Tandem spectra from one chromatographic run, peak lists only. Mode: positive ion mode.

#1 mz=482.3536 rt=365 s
86.0948 = 47, 97.0980 = 53, 104.1069 = 547, 123.0784 = 54, 184.0732 = 356, 185.0785 = 49, 209.1142 = 51, 211.1769 = 50, 229.1367 = 47, 249.1518 = 53, 293.2133 = 51, 320.1204 = 59, 323.2334 = 75, 327.2560 = 51, 343.2249 = 61, 431.2935 = 54, 445.2769 = 54, 465.3169 = 74, 466.3208 = 74, 479.2639 = 62, 480.3398 = 128, 482.3595 = 999

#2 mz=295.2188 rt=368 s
93.0701 = 51, 96.0546 = 46, 133.1016 = 70, 135.1221 = 38, 139.1171 = 35, 151.1092 = 83, 165.1262 = 54, 171.0835 = 36, 173.1252 = 40, 175.1463 = 48, 179.1357 = 56, 185.1394 = 34, 191.1387 = 38, 231.2066 = 33, 237.1006 = 38, 241.1921 = 35, 242.2013 = 31, 249.2255 = 68, 259.2086 = 44, 277.2142 = 999, 278.2195 = 112, 293.2063 = 59

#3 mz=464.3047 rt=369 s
156.1048 = 127, 179.1382 = 140, 183.0993 = 99, 183.1350 = 83, 187.1097 = 110, 195.1739 = 91, 217.1111 = 89, 219.0895 = 88, 227.1224 = 83, 251.1352 = 75, 263.1315 = 89, 275.2218 = 76, 292.2965 = 386, 293.3084 = 97, 304.1841 = 67, 337.1960 = 73, 347.2239 = 70, 393.1895 = 64, 404.2333 = 69, 446.2814 = 73, 446.3144 = 100, 464.3099 = 999

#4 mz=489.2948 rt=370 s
143.1122 = 59, 171.1044 = 175, 184.0722 = 52, 189.1089 = 79, 199.1375 = 113, 205.0933 = 64, 217.1364 = 90, 227.1312 = 166, 273.1705 = 999, 274.1698 = 123, 330.2694 = 56, 365.1412 = 93, 419.2440 = 52, 435.3325 = 54, 443.2688 = 72, 469.2842 = 80, 471.2471 = 52, 471.2958 = 296, 471.3497 = 63, 472.3008 = 131, 473.3103 = 52, 487.2616 = 68

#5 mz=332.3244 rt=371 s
91.0542 = 875, 149.0534 = 240, 169.0857 = 73, 188.1031 = 92, 214.1761 = 39, 216.1350 = 49, 225.1841 = 54, 229.1193 = 78, 239.2477 = 80, 240.2228 = 78, 240.2659 = 999, 241.2732 = 405, 244.0695 = 49, 270.2488 = 57, 291.1911 = 70, 293.2076 = 45, 305.1301 = 67, 306.2189 = 67, 313.1046 = 72

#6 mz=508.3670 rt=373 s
95.0778 = 27, 104.1060 = 294, 161.1129 = 30, 165.0953 = 30, 184.0748 = 132, 189.1085 = 33, 217.1389 = 51, 227.1311 = 125, 233.0740 = 31, 273.1685 = 117, 274.1784 = 50, 279.0751 = 30, 305.2090 = 35, 310.6856 = 28, 319.2161 = 35, 367.2808 = 96, 461.2633 = 30, 463.2492 = 31, 471.2958 = 182, 473.3089 = 27, 506.3555 = 51, 508.3740 = 999

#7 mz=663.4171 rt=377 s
88.0505 = 37, 105.0695 = 38, 107.0854 = 40, 131.0673 = 52, 177.1083 = 63, 201.1134 = 36, 205.0754 = 34, 219.1274 = 35, 222.1423 = 45, 225.1707 = 35, 265.1754 = 49, 291.2422 = 34, 300.2608 = 41, 361.2686 = 34, 365.2252 = 34, 381.2567 = 47, 437.3435 = 52, 450.2697 = 45, 467.3015 = 36, 563.3162 = 34, 661.4011 = 50, 663.4265 = 999

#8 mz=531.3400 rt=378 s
99.0439 = 360, 133.0813 = 366, 190.0658 = 396, 195.1299 = 384, 227.1249 = 999, 243.1603 = 372, 245.1385 = 475, 249.1726 = 366, 249.2194 = 487, 261.1398 = 542, 275.1983 = 469, 343.2515 = 926, 364.1695 = 384, 369.2189 = 603, 372.2461 = 360, 372.2804 = 421, 448.2820 = 372, 479.3450 = 396, 513.3278 = 743, 514.3253 = 433, 529.3056 = 530, 529.3311 = 652

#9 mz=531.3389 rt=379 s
155.1022 = 448, 171.1051 = 351, 201.1577 = 442, 227.1342 = 842, 237.2261 = 351, 239.0779 = 357, 255.1084 = 394, 268.0828 = 394, 306.2179 = 430, 311.2004 = 460, 327.2542 = 351, 343.2477 = 866, 357.1573 = 357, 371.2456 = 672, 387.2386 = 908, 388.2368 = 618, 399.3408 = 363, 512.3608 = 345, 513.3434 = 866, 521.3287 = 351, 528.3121 = 515, 529.3632 = 999

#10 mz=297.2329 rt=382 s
91.0571 = 78, 93.0677 = 77, 96.0917 = 78, 119.0736 = 105, 123.1138 = 134, 125.0953 = 81, 133.0974 = 130, 155.1463 = 107, 169.1222 = 303, 170.1600 = 81, 180.1452 = 93, 183.1377 = 819, 194.0451 = 83, 250.2162 = 90, 251.2354 = 509, 252.2349 = 116, 257.2475 = 84, 263.1609 = 77, 279.2343 = 999, 280.2323 = 179, 295.1975 = 95, 295.2282 = 86

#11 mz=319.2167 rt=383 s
111.0857 = 492, 225.1203 = 767, 233.1011 = 666, 234.1451 = 550, 247.2003 = 985, 257.0139 = 275, 259.0938 = 521, 275.2425 = 405, 283.2451 = 579, 283.2813 = 999

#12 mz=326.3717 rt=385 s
83.0859 = 66, 98.9804 = 75, 99.0398 = 64, 113.0981 = 70, 135.1158 = 56, 163.1486 = 55, 165.1201 = 54, 184.2016 = 53, 186.2191 = 350, 195.1357 = 56, 213.1077 = 56, 251.2491 = 59, 261.2249 = 59, 263.1992 = 150, 279.2357 = 305, 280.2412 = 80, 281.2108 = 999, 282.1733 = 61, 282.2126 = 125, 286.2842 = 65, 307.1858 = 103, 324.1625 = 81

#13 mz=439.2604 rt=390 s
95.0875 = 146, 121.0985 = 124, 159.1189 = 110, 167.1052 = 86, 169.1184 = 88, 179.1363 = 110, 181.0838 = 82, 201.1526 = 84, 217.0433 = 128, 241.1460 = 84, 249.1171 = 98, 259.1703 = 102, 260.1021 = 128, 277.1162 = 92, 279.1194 = 86, 295.1478 = 108, 378.0468 = 84, 421.2487 = 110, 421.3558 = 206, 422.3537 = 104, 437.2811 = 88, 439.2613 = 999

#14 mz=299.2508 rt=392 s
95.0420 = 319, 111.1224 = 489, 123.0708 = 170, 159.0798 = 415, 161.0909 = 574, 165.1283 = 340, 193.1559 = 361, 194.2017 = 489, 197.0852 = 308, 203.1658 = 542, 207.1745 = 404, 239.2377 = 468, 244.9113 = 415, 246.2866 = 244, 263.2134 = 808, 264.2361 = 999, 265.1484 = 383, 279.2357 = 415, 280.2257 = 298, 281.2258 = 372

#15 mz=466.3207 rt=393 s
98.9826 = 126, 125.0968 = 145, 127.0732 = 153, 133.0827 = 108, 135.1030 = 133, 177.1077 = 124, 184.0736 = 155, 188.1597 = 118, 199.1203 = 143, 241.0404 = 114, 277.1205 = 110, 280.2338 = 145, 294.3101 = 725, 295.3284 = 120, 296.3106 = 133, 312.3388 = 108, 326.1104 = 108, 423.2470 = 110, 423.2840 = 172, 423.3308 = 120, 424.2774 = 158, 466.3272 = 999

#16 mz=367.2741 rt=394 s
95.0458 = 41, 185.1368 = 20, 199.1481 = 25, 221.1415 = 25, 223.1222 = 21, 239.1179 = 32, 251.1657 = 20, 277.1761 = 25, 282.1364 = 28, 297.1159 = 19, 307.1441 = 26, 319.2242 = 25, 320.1963 = 11, 349.2007 = 36, 349.3021 = 25, 355.2222 = 36, 363.4222 = 12, 365.1431 = 46, 365.1948 = 30, 365.2215 = 24, 365.2686 = 157, 367.2795 = 999

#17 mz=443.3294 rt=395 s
85.0628 = 36, 163.1142 = 28, 165.0700 = 23, 176.1144 = 24, 189.1293 = 49, 203.0371 = 23, 241.1355 = 28, 251.1774 = 44, 287.2008 = 25, 301.2342 = 30, 329.0743 = 25, 333.3237 = 24, 335.2870 = 29, 339.2364 = 29, 343.2715 = 49, 355.2250 = 31, 383.2593 = 25, 424.3227 = 25, 427.3630 = 103, 428.3526 = 52, 441.3077 = 24, 443.3347 = 999

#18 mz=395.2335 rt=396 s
97.1040 = 195, 107.0829 = 105, 108.0860 = 210, 195.1228 = 329, 222.9162 = 87, 225.0143 = 181, 268.1995 = 253, 291.1820 = 80, 305.2257 = 130, 347.1653 = 228, 347.2009 = 188, 368.2082 = 141, 369.2727 = 304, 375.2505 = 214, 376.2427 = 65, 377.3240 = 999, 378.3151 = 119, 393.2245 = 116, 393.2881 = 145

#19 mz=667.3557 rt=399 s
129.0873 = 177, 179.1125 = 172, 214.1132 = 146, 239.1994 = 144, 281.1761 = 130, 299.1760 = 132, 324.2014 = 151, 325.1990 = 655, 326.2115 = 170, 365.1280 = 132, 365.2720 = 174, 367.2802 = 360, 441.2450 = 132, 451.2354 = 235, 463.3190 = 184, 465.2497 = 144, 465.2907 = 151, 476.2452 = 137, 479.2701 = 270, 664.4696 = 999, 665.4054 = 472, 665.4615 = 274

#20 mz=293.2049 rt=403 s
99.0407 = 387, 107.0827 = 773, 125.0932 = 354, 133.1050 = 140, 136.0857 = 430, 149.0978 = 150, 151.1109 = 999, 152.1167 = 526, 159.1182 = 494, 163.1005 = 580, 207.1774 = 784, 223.1321 = 462, 233.0197 = 473, 233.0978 = 440, 275.0025 = 365, 275.1866 = 827, 275.2607 = 193, 277.2155 = 634

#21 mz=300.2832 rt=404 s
107.0900 = 64, 143.1104 = 74, 153.0871 = 85, 154.0687 = 36, 183.1327 = 52, 193.1561 = 60, 197.1469 = 62, 207.1697 = 109, 217.1833 = 36, 223.2013 = 64, 225.1106 = 46, 245.2254 = 97, 257.1894 = 46, 257.2477 = 65, 263.2372 = 150, 265.2263 = 40, 281.2504 = 150, 282.1939 = 51, 283.2283 = 51, 283.2703 = 124, 298.2461 = 61, 300.2871 = 999

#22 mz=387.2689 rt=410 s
107.0834 = 79, 125.0920 = 159, 129.0379 = 75, 132.9881 = 78, 141.0570 = 67, 153.0893 = 70, 166.0716 = 106, 189.1131 = 114, 189.1457 = 73, 189.1639 = 65, 195.1068 = 93, 199.1292 = 77, 217.0947 = 78, 217.1441 = 999, 218.1471 = 162, 219.2013 = 69, 305.2443 = 77, 335.0507 = 79, 339.2567 = 71, 352.2961 = 65, 359.2331 = 191, 369.1876 = 69

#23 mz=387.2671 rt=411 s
95.0845 = 39, 97.1015 = 69, 125.0633 = 50, 125.0943 = 161, 135.0776 = 44, 151.0790 = 60, 154.0925 = 40, 171.0993 = 69, 199.1324 = 260, 200.1357 = 106, 215.1738 = 38, 217.1410 = 999, 218.1454 = 144, 251.2096 = 56, 274.1810 = 49, 335.2383 = 42, 359.2432 = 284, 360.2360 = 53, 361.2454 = 58, 367.2167 = 44, 368.2365 = 38, 387.2709 = 150

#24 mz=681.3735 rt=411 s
101.0675 = 39, 161.0926 = 43, 167.1150 = 43, 170.1268 = 33, 183.1446 = 38, 184.0513 = 45, 195.1106 = 40, 231.1675 = 37, 239.1239 = 71, 279.1626 = 46, 339.2486 = 32, 465.2115 = 41, 465.2459 = 107, 467.3606 = 40, 493.2793 = 72, 494.2802 = 58, 579.0312 = 44, 653.8936 = 34, 678.4758 = 47, 679.3394 = 61, 679.4331 = 100, 681.3777 = 999

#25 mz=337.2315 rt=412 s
95.0875 = 76, 142.0876 = 102, 147.1182 = 67, 171.1174 = 111, 172.9554 = 67, 177.0834 = 95, 193.1220 = 999, 194.1195 = 108, 195.0069 = 73, 206.2342 = 63, 249.1438 = 83, 273.1840 = 72, 275.2111 = 77, 291.1957 = 391, 293.2057 = 135, 297.2819 = 65, 299.2793 = 65, 303.2468 = 90, 307.1766 = 77, 320.2432 = 72, 335.1854 = 88, 335.2934 = 73

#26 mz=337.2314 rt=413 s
99.0834 = 37, 119.0411 = 30, 125.0587 = 34, 137.0954 = 36, 158.9972 = 34, 165.0965 = 57, 177.0876 = 27, 193.0927 = 73, 193.1222 = 999, 194.1293 = 152, 195.1051 = 32, 199.1261 = 54, 207.1372 = 68, 217.1454 = 83, 249.1539 = 32, 289.1860 = 26, 291.1558 = 41, 291.1955 = 503, 292.2048 = 70, 321.1618 = 36, 335.1382 = 31, 335.2521 = 39

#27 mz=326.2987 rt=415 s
95.0840 = 63, 97.1030 = 75, 137.1318 = 65, 139.0769 = 79, 174.0871 = 62, 197.1151 = 85, 223.1789 = 54, 227.1286 = 60, 251.2360 = 57, 271.1513 = 93, 278.1910 = 59, 279.2334 = 90, 285.1898 = 89, 307.1596 = 69, 307.2320 = 120, 307.2619 = 364, 309.2401 = 60, 310.2351 = 60, 310.2931 = 77, 319.7993 = 65, 324.1519 = 56, 326.3020 = 999

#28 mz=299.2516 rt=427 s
107.0869 = 135, 109.0690 = 104, 125.0912 = 106, 150.1242 = 90, 161.1304 = 173, 183.1725 = 106, 207.2059 = 146, 211.1464 = 125, 219.2166 = 206, 225.2099 = 25, 237.2225 = 146, 246.1922 = 81, 253.2038 = 227, 256.2659 = 77, 257.2426 = 69, 262.2420 = 144, 271.2265 = 999, 272.1855 = 75, 272.2259 = 110, 283.2650 = 166, 297.2346 = 104, 297.2791 = 67

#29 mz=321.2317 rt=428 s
99.0834 = 999, 117.8611 = 261, 137.1283 = 825, 154.0872 = 405, 163.0512 = 593, 175.0890 = 478, 215.1379 = 738, 277.2500 = 941, 280.0348 = 347, 286.0962 = 261, 293.1386 = 767, 303.3224 = 724

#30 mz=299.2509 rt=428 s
111.1191 = 134, 113.0992 = 161, 115.1126 = 47, 119.0861 = 142, 123.1106 = 69, 127.1103 = 332, 135.1048 = 179, 137.1388 = 192, 165.1277 = 116, 167.1417 = 119, 180.1457 = 92, 183.1776 = 84, 207.2033 = 127, 225.2217 = 306, 235.2444 = 148, 255.1419 = 119, 256.2448 = 108, 265.2587 = 90, 271.2278 = 999, 272.2262 = 330, 283.2580 = 177, 297.2025 = 140

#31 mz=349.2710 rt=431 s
131.0882 = 35, 193.0800 = 55, 201.1100 = 36, 239.8816 = 38, 347.2510 = 62, 349.2685 = 999

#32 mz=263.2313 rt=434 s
107.0854 = 120, 109.1053 = 148, 130.0721 = 150, 165.1276 = 192, 175.1111 = 142, 177.1659 = 172, 179.1759 = 126, 189.1641 = 145, 193.1627 = 140, 227.1265 = 107, 245.1963 = 90, 245.2271 = 224, 263.2329 = 999

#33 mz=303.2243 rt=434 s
97.0610 = 167, 107.0875 = 148, 109.1057 = 172, 135.1203 = 180, 137.1331 = 127, 142.8364 = 48, 166.9692 = 122, 167.1028 = 53, 189.1718 = 90, 219.2019 = 106, 225.1416 = 50, 237.2138 = 318, 238.2144 = 87, 283.2574 = 172, 285.2636 = 85, 303.2265 = 999

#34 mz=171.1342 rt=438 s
112.6665 = 353, 124.2541 = 353, 153.0948 = 999

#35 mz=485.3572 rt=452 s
107.0811 = 230, 137.1384 = 177, 149.1308 = 141, 159.1163 = 141, 162.1422 = 150, 163.0788 = 150, 177.0961 = 167, 178.1681 = 172, 217.1568 = 187, 217.1932 = 141, 228.2283 = 182, 231.1256 = 378, 235.1372 = 148, 256.2591 = 172, 265.1373 = 145, 273.1942 = 165, 299.2550 = 211, 329.2430 = 170, 425.3386 = 999, 426.3328 = 434, 469.3501 = 155, 483.2175 = 158

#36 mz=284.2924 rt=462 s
115.0729 = 64, 127.1490 = 59, 129.0612 = 34, 137.1358 = 80, 139.1124 = 59, 163.1385 = 70, 165.1666 = 15, 199.0780 = 59, 203.9732 = 48, 205.1888 = 47, 210.1953 = 46, 224.1005 = 92, 226.2190 = 73, 247.2159 = 47, 265.2597 = 39, 266.2437 = 52, 266.2674 = 46, 282.2772 = 85, 284.2937 = 999

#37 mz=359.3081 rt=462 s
95.0852 = 135, 101.0531 = 115, 115.0694 = 122, 135.1104 = 97, 155.1694 = 74, 183.2247 = 83, 262.2087 = 54, 267.2655 = 695, 268.2552 = 90, 268.2711 = 86, 285.2738 = 280, 303.2792 = 61, 322.2100 = 104, 331.2270 = 79, 334.3052 = 68, 341.3037 = 999, 342.2967 = 207, 343.3213 = 83, 343.9093 = 43, 357.1974 = 65

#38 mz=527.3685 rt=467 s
95.0839 = 220, 109.1037 = 169, 123.1122 = 194, 151.1141 = 190, 161.0951 = 141, 175.1365 = 145, 177.1563 = 158, 187.1448 = 295, 199.1469 = 158, 201.1271 = 147, 201.1620 = 175, 213.1514 = 156, 219.1729 = 222, 235.1756 = 145, 247.1863 = 211, 269.2221 = 359, 407.3217 = 211, 408.3327 = 205, 449.3409 = 141, 467.3539 = 999, 468.3871 = 278, 469.3634 = 143

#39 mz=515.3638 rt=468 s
109.0661 = 163, 159.1196 = 180, 177.0936 = 131, 187.1448 = 380, 191.0276 = 129, 191.1811 = 357, 205.1882 = 142, 229.1714 = 163, 231.1819 = 118, 231.2074 = 172, 241.1488 = 200, 247.1702 = 266, 264.1850 = 122, 311.1930 = 129, 327.1596 = 142, 335.3166 = 195, 375.3249 = 135, 395.3265 = 999, 396.3368 = 292, 438.3456 = 251, 455.3550 = 329, 512.4802 = 120

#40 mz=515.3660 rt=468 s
95.0837 = 377, 123.1186 = 214, 183.0974 = 339, 185.1299 = 195, 187.1488 = 297, 188.1443 = 203, 189.1256 = 155, 190.1732 = 198, 191.1809 = 289, 205.1655 = 393, 209.0800 = 160, 213.1248 = 155, 217.1875 = 203, 218.1988 = 182, 233.1476 = 147, 248.1733 = 144, 254.1912 = 152, 271.2018 = 152, 395.3307 = 390, 423.3233 = 144, 437.3470 = 246, 515.3727 = 999

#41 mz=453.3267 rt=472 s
101.0602 = 104, 109.1001 = 73, 161.1438 = 46, 175.1501 = 44, 181.0866 = 60, 193.0155 = 49, 209.1192 = 53, 235.0553 = 41, 252.1268 = 46, 276.2641 = 48, 295.2464 = 85, 295.2884 = 50, 307.1681 = 43, 325.2777 = 44, 327.2461 = 43, 327.2896 = 42, 391.2437 = 65, 396.3747 = 42, 437.3676 = 58, 438.3742 = 45, 451.3493 = 101, 453.3326 = 999

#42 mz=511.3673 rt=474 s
108.0875 = 190, 109.0995 = 196, 149.1283 = 278, 151.1037 = 199, 171.0986 = 187, 177.0909 = 326, 187.1401 = 366, 189.1632 = 707, 193.1157 = 230, 201.1587 = 463, 203.1737 = 999, 228.2364 = 258, 247.1692 = 366, 249.1869 = 315, 256.2608 = 403, 257.2777 = 253, 261.1854 = 193, 263.2026 = 403, 283.2606 = 570, 391.3403 = 236, 451.3580 = 729, 509.3870 = 187

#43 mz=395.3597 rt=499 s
85.0993 = 72, 93.0672 = 61, 95.0851 = 154, 107.0545 = 60, 107.0891 = 80, 111.1201 = 75, 123.1153 = 124, 133.0988 = 148, 146.1077 = 63, 147.1124 = 87, 151.1434 = 81, 157.1060 = 113, 159.1220 = 85, 165.1642 = 75, 213.1611 = 132, 242.1793 = 78, 247.2412 = 68, 255.2087 = 131, 263.1581 = 60, 338.3306 = 100, 393.2971 = 61, 395.3638 = 999

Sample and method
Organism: Mus musculus
Instrument: maXis
Preparation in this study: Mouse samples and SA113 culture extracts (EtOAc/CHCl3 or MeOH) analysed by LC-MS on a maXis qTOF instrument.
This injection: group: G1
Data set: Staphylococcus aureus SA113 - Mice atopic dermatitis experiments
